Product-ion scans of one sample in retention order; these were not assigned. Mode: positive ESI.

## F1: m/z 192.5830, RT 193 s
vs, above 70% of base peak	190.150 92.048
s, 30-70%	169.054 156.988 131.050 130.036
m, 10-30%	133.116

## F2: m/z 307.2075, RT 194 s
vs, above 70% of base peak	123.114 116.107
s, 30-70%	228.120 216.122 145.049 102.094
m, 10-30%	203.113 202.106 176.088 160.067 159.064 146.055 142.118 128.105 122.092 117.110 116.040 115.034 109.008 99.041 95.086 73.004

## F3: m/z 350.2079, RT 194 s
vs, above 70% of base peak	145.048
s, 30-70%	102.092 99.044
m, 10-30%	341.010 325.202 324.215 312.208 217.053 216.123 203.098 202.105 184.100 176.082 171.069 159.066 146.048 143.092 136.894 135.955 134.082 123.126
w, below 10%	202.962

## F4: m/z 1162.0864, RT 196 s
vs, above 70% of base peak	241.067 239.086
m, 10-30%	1049.768 945.892 945.006 943.974 808.974 777.083 710.750 611.648 400.268 269.167 259.079 243.072 242.061 226.942 225.132 217.898 216.883 182.051 181.047 91.120

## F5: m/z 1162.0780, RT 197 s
vs, above 70% of base peak	241.068
s, 30-70%	239.089 181.046
m, 10-30%	943.992 872.768 816.180 771.987 759.046 713.273 711.700 707.665 688.372 679.746 527.875 508.820 336.825 329.252 242.066 240.741 240.096 182.040 159.059

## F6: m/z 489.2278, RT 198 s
vs, above 70% of base peak	489.229
m, 10-30%	461.197 445.143 401.224 392.876 392.837 377.123 364.156 358.786 329.144 326.107 315.067 302.134 283.119 282.850 245.142 243.147 241.069 211.118 163.936 159.062 99.092

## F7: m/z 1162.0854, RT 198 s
vs, above 70% of base peak	241.065
s, 30-70%	239.086 181.046
m, 10-30%	1034.759 946.005 943.997 856.615 848.821 803.865 759.710 624.684 597.783 546.805 424.837 372.933 298.189 243.106 242.071 240.092 192.153 182.072 157.013

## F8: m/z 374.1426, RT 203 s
vs, above 70% of base peak	315.065 236.082
s, 30-70%	237.082 221.054 219.078 208.091 207.082 190.074 181.088 179.083
m, 10-30%	316.074 285.023 245.985 240.084 238.105 235.077 223.073 218.076 189.073 181.061 180.093 95.080

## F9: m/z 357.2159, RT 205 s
vs, above 70% of base peak	216.120 202.105 143.092 123.116
s, 30-70%	159.064 145.045 115.037 102.090 99.040
m, 10-30%	217.121 193.134 185.103 176.099 169.104 144.062 140.141 133.051 128.051 124.116 121.097 101.023 51.956

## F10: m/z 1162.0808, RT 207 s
vs, above 70% of base peak	241.066
s, 30-70%	181.047
m, 10-30%	1080.213 943.983 798.964 746.253 260.086 242.124 242.068 241.035 240.083 239.088 123.113 94.981
w, below 10%	968.587 944.977 881.228 813.011 789.199 421.946 159.067 112.050

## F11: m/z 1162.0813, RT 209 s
vs, above 70% of base peak	241.067
s, 30-70%	944.044
m, 10-30%	1004.545 943.998 910.441 835.680 745.921 665.577 567.741 537.047 250.171 243.123 242.131 242.072 241.013 239.091 233.773 181.046 170.998 169.029 159.073 48.033

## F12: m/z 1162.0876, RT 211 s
vs, above 70% of base peak	241.066
s, 30-70%	242.075
m, 10-30%	944.029 943.968 839.027 586.754 243.127 239.091 181.044
w, below 10%	945.018 926.596 890.665 730.305 337.023 263.135 247.918 243.086 242.131 239.126 159.060 65.085 63.889

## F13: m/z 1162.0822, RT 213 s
vs, above 70% of base peak	241.068
m, 10-30%	1137.580 1068.880 944.051 808.777 805.831 800.624 750.222 645.782 621.697 588.834 534.186 487.015 260.147 243.072 242.069 199.239 199.057 181.049 159.063 129.016 75.067

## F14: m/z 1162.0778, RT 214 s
vs, above 70% of base peak	241.066
s, 30-70%	944.006 943.972
m, 10-30%	1127.572 955.037 943.994 928.983 867.109 785.930 408.260 260.131 243.137 242.133 242.066 181.045 159.065 158.999 111.096 107.961 94.052 88.033 51.923

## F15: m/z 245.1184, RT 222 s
vs, above 70% of base peak	231.124 228.100 226.084 136.044
s, 30-70%	243.125 241.069 241.044 239.097 227.093 221.202 211.060 197.073 191.090 185.047 152.077 142.904 137.060 131.066 130.054 119.041 118.027 115.120

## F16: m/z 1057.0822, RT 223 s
vs, above 70% of base peak	943.986
s, 30-70%	945.993 945.006 815.129 487.934 274.263 139.015
m, 10-30%	990.872 944.176 711.935 624.027 585.718 574.104 567.111 458.180 430.224 390.214 290.092 234.144 226.071 139.050 136.070

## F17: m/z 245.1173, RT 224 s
vs, above 70% of base peak	212.076 166.095
s, 30-70%	241.062 239.206 228.096 227.080 226.086 225.074 208.084 201.078 199.037 197.041 192.084 173.076 170.044 156.086 150.058 136.046 114.093 113.109 96.067 64.902

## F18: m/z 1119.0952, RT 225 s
vs, above 70% of base peak	198.089
m, 10-30%	943.994 855.171 591.319 199.089 196.027 174.217
w, below 10%	1081.895 958.849 944.999 853.048 767.008 730.235 693.023 666.281 660.907 637.805 573.122 532.072 298.100 293.223 140.176

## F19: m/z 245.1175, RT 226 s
vs, above 70% of base peak	241.074 240.113 136.047
s, 30-70%	230.993 228.102 226.090 211.056 192.062 186.062 173.058 158.074 157.060 150.067 143.059 140.049 133.074 123.033 121.058 99.090 95.057 86.931 80.036

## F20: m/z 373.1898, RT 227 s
vs, above 70% of base peak	198.086
m, 10-30%	331.082 258.195 246.951 245.121 239.166 234.022 199.094 197.938 179.063 123.115 108.093 88.950
w, below 10%	329.209 254.080 250.067 216.945 202.118 198.117 175.030 169.897 91.882

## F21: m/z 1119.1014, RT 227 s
vs, above 70% of base peak	198.087
s, 30-70%	943.977
m, 10-30%	817.472 638.620 580.671 313.169 298.050 189.201 189.065
w, below 10%	945.962 903.177 895.018 892.281 790.267 722.831 677.994 611.044 601.048 574.781 573.098 515.948 199.088

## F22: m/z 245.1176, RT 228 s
vs, above 70% of base peak	241.072 227.092 99.092
s, 30-70%	241.104 240.101 237.083 224.085 220.113 210.096 166.097 158.064 147.962 140.056 136.048 135.098 133.042 132.054 122.035 120.060 115.124 113.108 97.076

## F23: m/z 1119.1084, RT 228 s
vs, above 70% of base peak	198.089
m, 10-30%	980.168 978.249 949.792 944.993 891.140 836.348 715.518 705.354 651.922 573.108 573.022 556.885 533.156 520.030 383.009 350.924 298.031 212.004 200.086 199.094 171.924

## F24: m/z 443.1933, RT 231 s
vs, above 70% of base peak	356.121
s, 30-70%	425.165 357.129 337.089 326.110 310.091 298.774 295.083 289.686 282.883 281.080 241.062 51.053
m, 10-30%	443.189 369.252 359.001 354.103 297.066 279.063 261.034 255.083 239.748

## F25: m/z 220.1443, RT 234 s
vs, above 70% of base peak	135.066 118.041
m, 10-30%	193.089 193.001 180.074 179.986 179.068 178.114 177.112 176.936 160.065 146.098 145.085 143.941 138.965 118.064 116.929 102.141 91.050 90.047 89.041

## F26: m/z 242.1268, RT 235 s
vs, above 70% of base peak	211.071 186.064 166.098 154.058
s, 30-70%	230.111 228.068 227.083 218.131 208.756 200.072 196.122 194.925 186.093 182.008 157.070 146.062 139.986 136.049 120.982 106.927 102.980 95.856

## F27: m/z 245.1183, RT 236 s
vs, above 70% of base peak	136.050
s, 30-70%	239.090 239.052 228.098 227.090 226.082 214.081 211.061 198.100 186.070 166.094
m, 10-30%	225.079 217.104 213.076 210.067 199.068 194.085 185.082 154.064 143.063 132.050 99.089

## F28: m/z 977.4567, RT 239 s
vs, above 70% of base peak	489.226
m, 10-30%	491.228 490.227

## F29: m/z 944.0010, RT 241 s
vs, above 70% of base peak	943.996 604.782
s, 30-70%	903.105 879.231 702.666 666.763 645.752 643.210 640.830 630.328 593.799 566.741 536.720 510.821 465.202 450.776 417.180 352.159 338.900 301.871 278.900 259.053

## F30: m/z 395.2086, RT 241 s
vs, above 70% of base peak	130.028
m, 10-30%	336.134 331.227 328.173 323.861 309.016 281.045 279.068 214.912 192.065 190.087 189.097 183.086 150.014 146.050 143.047 122.896 120.875 107.849 104.020 102.032 92.040

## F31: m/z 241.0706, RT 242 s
vs, above 70% of base peak	197.116
s, 30-70%	212.932 211.138 210.136 198.125 197.076 196.105 195.067 190.133 182.096 181.085 142.070
m, 10-30%	196.069 157.083

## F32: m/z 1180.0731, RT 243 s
vs, above 70% of base peak	259.054
s, 30-70%	944.003
m, 10-30%	1039.957 944.126 920.654 898.291 897.652 894.619 891.948 878.004 782.336 680.691 675.162 658.325 643.311 452.916 261.055 260.064 254.969 140.033 107.963 50.002

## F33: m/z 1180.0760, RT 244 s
vs, above 70% of base peak	259.057
m, 10-30%	944.006 260.057
w, below 10%	960.760 944.985 904.649 896.352 826.345 727.414 723.703 674.728 656.861 649.323 616.838 537.873 475.180 407.183 261.066 250.007 198.086 191.117 116.948

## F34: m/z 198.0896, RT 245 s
vs, above 70% of base peak	196.073 167.069
s, 30-70%	174.962 168.078 166.061 156.963 142.078 138.951 121.007 113.965 112.000 93.993
m, 10-30%	177.024 172.104 171.112 140.960 139.948 135.072 133.028 128.949 120.951 117.928

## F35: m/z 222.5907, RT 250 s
vs, above 70% of base peak	221.044
s, 30-70%	211.052 210.048 197.044 175.025 169.959 163.073 148.068 137.963 101.948 99.094
m, 10-30%	208.032 193.095 183.925 168.974 162.043 133.104 127.120 125.044 111.089 111.008 76.031

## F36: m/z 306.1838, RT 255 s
vs, above 70% of base peak	306.185
s, 30-70%	304.182 293.138 292.141 262.127 258.128 249.095 246.117 245.022 244.122 211.115 206.868 178.936 157.942 148.034 145.085 130.063
m, 10-30%	291.158 276.138 226.029 207.900 120.086

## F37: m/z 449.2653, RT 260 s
vs, above 70% of base peak	191.117
s, 30-70%	447.291 387.419 354.044 260.171 259.151 236.162 218.125 217.126 207.129 206.090 195.095 192.113 178.040 163.086 159.055 149.068 140.016 132.039 123.110 118.065 110.091

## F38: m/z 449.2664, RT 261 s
vs, above 70% of base peak	218.126 191.114
s, 30-70%	260.153 259.147 173.099 133.081 132.081 85.118
m, 10-30%	379.211 344.234 335.137 333.866 236.165 230.105 211.064 195.078 175.914 163.188 155.069 149.072 146.065 138.816

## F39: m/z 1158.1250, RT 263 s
vs, above 70% of base peak	237.111
m, 10-30%	943.973 889.728 814.738 713.190 672.817 558.955 250.177 239.108 239.074 238.109 236.783 203.167 152.101 122.927
w, below 10%	750.038 667.700 644.934 501.205 471.176 239.197 181.045

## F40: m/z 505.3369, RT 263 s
vs, above 70% of base peak	505.331
w, below 10%	500.104 454.859 431.691 419.843 408.353 397.010 380.827 373.010 344.947 311.147 305.183 298.103 297.344 296.045 293.114 285.100 265.293 251.122 227.918 208.239 81.927

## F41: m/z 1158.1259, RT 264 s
vs, above 70% of base peak	237.113
s, 30-70%	943.968 628.815 488.163 241.074 119.885
m, 10-30%	915.590 864.498 842.819 803.697 759.656 754.306 707.719 560.786 551.652 543.742 348.999 241.112 239.152 232.076 223.154 153.099

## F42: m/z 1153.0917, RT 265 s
vs, above 70% of base peak	232.074
m, 10-30%	998.624 996.870 946.079 945.993 943.995 877.197 842.097 812.285 802.693 787.746 773.034 623.833 542.912 245.109 237.104 235.902 234.995 234.739 233.083 232.141 164.025

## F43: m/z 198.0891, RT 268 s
vs, above 70% of base peak	170.073 156.968
s, 30-70%	183.089 174.986 154.987 142.066 138.964 134.943 124.999 120.956 112.956 96.937

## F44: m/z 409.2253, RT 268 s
vs, above 70% of base peak	130.028
m, 10-30%	409.226 379.969 367.846 340.151 322.155 280.965 279.126 224.900 194.067 163.028 159.122 150.898 147.113 145.001 137.051 136.011 133.093 131.031 111.037 75.031 70.934

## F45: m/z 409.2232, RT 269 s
vs, above 70% of base peak	130.025
s, 30-70%	369.166 368.179 284.113 283.128 282.147 221.051 207.029 205.905 191.112 190.078 158.095 156.893 147.067 134.093 133.074 131.029 123.118 105.060 102.033 99.039 79.015

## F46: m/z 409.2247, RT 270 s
vs, above 70% of base peak	130.027
s, 30-70%	190.082
m, 10-30%	368.166 350.149 312.958 308.115 306.117 290.092 282.826 281.128 279.123 243.168 242.105 190.117 189.903 157.103 147.057 134.098 133.068 132.061 131.029 120.049

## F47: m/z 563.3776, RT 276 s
vs, above 70% of base peak	563.375
m, 10-30%	347.035 338.113 333.190 251.186
w, below 10%	545.201 541.235 528.818 454.532 428.229 423.993 341.102 332.863 328.884 291.814 288.921 285.158 280.752 273.163 268.192 250.174 228.105

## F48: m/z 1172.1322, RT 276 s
vs, above 70% of base peak	251.124
m, 10-30%	944.016 250.180
w, below 10%	860.256 850.476 771.629 592.874 574.000 533.451 427.496 308.128 302.173 269.155 253.785 253.177 252.123 251.179 230.241 160.963 147.166 107.967 93.017

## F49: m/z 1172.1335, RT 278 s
vs, above 70% of base peak	251.124
m, 10-30%	1110.097 944.981 943.996 706.433 693.736 252.130 251.166 248.082 236.805 221.803 201.233 176.950 146.142 145.817 133.981 118.105
w, below 10%	1024.592 808.738 574.696 263.758 144.152

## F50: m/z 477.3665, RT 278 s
vs, above 70% of base peak	250.176
m, 10-30%	251.181 251.124
w, below 10%	359.945 355.267 335.184 325.299 314.958 302.148 293.950 252.129 252.003 251.226 251.047 238.941 218.051 161.944 153.928 152.010 116.104 92.111 49.048

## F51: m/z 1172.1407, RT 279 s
vs, above 70% of base peak	251.123
m, 10-30%	945.003 943.972 929.628 923.600 899.694 807.324 778.317 768.194 601.708 583.817 578.252 577.400 252.124 251.192 251.051 250.174
w, below 10%	945.058 788.976 373.976 249.146 132.985

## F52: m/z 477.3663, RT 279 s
vs, above 70% of base peak	250.175
m, 10-30%	475.320 302.166 292.117 252.136 251.181 251.118 202.096 171.121 161.173 123.069 80.958
w, below 10%	396.879 309.902 262.022 256.883 252.743 252.196 250.716 244.110 226.898 150.918

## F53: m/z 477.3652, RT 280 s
vs, above 70% of base peak	250.176
m, 10-30%	475.327 251.181
w, below 10%	439.305 416.867 410.254 391.198 366.020 332.874 314.223 254.321 249.152 245.178 236.141 227.219 226.940 172.073 81.002

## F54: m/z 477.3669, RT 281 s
vs, above 70% of base peak	250.177
s, 30-70%	251.183
m, 10-30%	284.929 254.109
w, below 10%	475.319 463.127 434.271 413.076 410.124 404.849 339.179 334.892 330.142 323.005 321.059 320.902 291.059 273.104 253.196 226.086 202.107

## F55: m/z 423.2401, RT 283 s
vs, above 70% of base peak	232.146 178.073
s, 30-70%	364.163 327.881 284.227 195.093 186.093 179.079 175.083 175.038 174.081 164.107 146.082 142.068 132.084 91.058
m, 10-30%	280.211 236.902 233.141 147.092 134.091 104.029

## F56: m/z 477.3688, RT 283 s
vs, above 70% of base peak	250.175
m, 10-30%	475.276 441.226 386.167 328.837 321.237 280.941 258.157 251.207 251.182 246.938 239.095 203.138 196.088 159.107 147.000 146.098 144.037 142.997 120.982 108.960 102.091

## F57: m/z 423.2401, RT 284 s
vs, above 70% of base peak	382.174 232.143 178.074
s, 30-70%	364.158 233.147 175.082 146.082
m, 10-30%	199.113 195.086 190.106 180.069 179.077 171.129 163.957 149.073 147.086 145.081 140.932 140.070 132.038 131.067 131.030

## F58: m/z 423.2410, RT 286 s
vs, above 70% of base peak	232.141 178.071 146.082
s, 30-70%	383.171 382.173 364.158 195.084 179.076 175.087 173.069 145.076 104.024
m, 10-30%	233.146 190.094 179.984 163.095 162.964 160.971 147.088 131.060 130.027 103.041

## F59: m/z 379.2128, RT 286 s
vs, above 70% of base peak	320.136
s, 30-70%	278.088 263.079 191.117 166.076 132.044
m, 10-30%	321.142 238.271 235.076 195.089 192.121 179.084 178.079 162.091 153.042 143.064 134.096 130.024 128.150 119.072 104.026 101.992

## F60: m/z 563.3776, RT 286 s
vs, above 70% of base peak	561.356
s, 30-70%	535.199 496.931
m, 10-30%	498.152 494.933 485.589 423.241 418.042 405.009 380.831 372.088 368.358 320.959 316.886 315.046 313.201 293.203 270.008 225.103 208.981 203.036 164.980

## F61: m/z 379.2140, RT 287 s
vs, above 70% of base peak	320.139 191.117
s, 30-70%	292.132 278.094 263.080 178.075 134.094
m, 10-30%	338.152 324.133 322.144 321.139 279.092 238.059 236.073 206.081 153.039 150.073 149.069 135.032 131.036 106.064 104.024

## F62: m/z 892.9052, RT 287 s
vs, above 70% of base peak	478.915
s, 30-70%	498.905 496.928 494.914 480.908 479.914 476.912 191.038 168.064
m, 10-30%	892.914 874.028 766.754 645.858 495.924 401.190 371.834 357.002 282.967 205.031 171.981 94.940 77.956

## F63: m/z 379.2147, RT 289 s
vs, above 70% of base peak	320.140 191.118
s, 30-70%	379.220 321.137 294.154 292.136 278.096 263.084 250.087 195.091 189.102 178.081 147.062 135.031 130.027 121.052
m, 10-30%	323.718 236.092 192.119 149.068 129.048 96.882

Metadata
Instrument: maXis
Preparation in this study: Stock compounds (10 mM DMSO) pooled per row into methanol, diluted to 10 µM; Kinetex C18 column, 7 min water-acetonitrile gradient with 0.1% formic acid; Bruker maXis qTOF, positive ESI, data-dependent MS/MS.
Study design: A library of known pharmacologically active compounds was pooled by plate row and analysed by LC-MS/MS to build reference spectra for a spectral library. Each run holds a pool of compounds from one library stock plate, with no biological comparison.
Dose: 10 µM
Run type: standard
Extract: methanol
Study: NIH Pharmacologically Active Library
Repository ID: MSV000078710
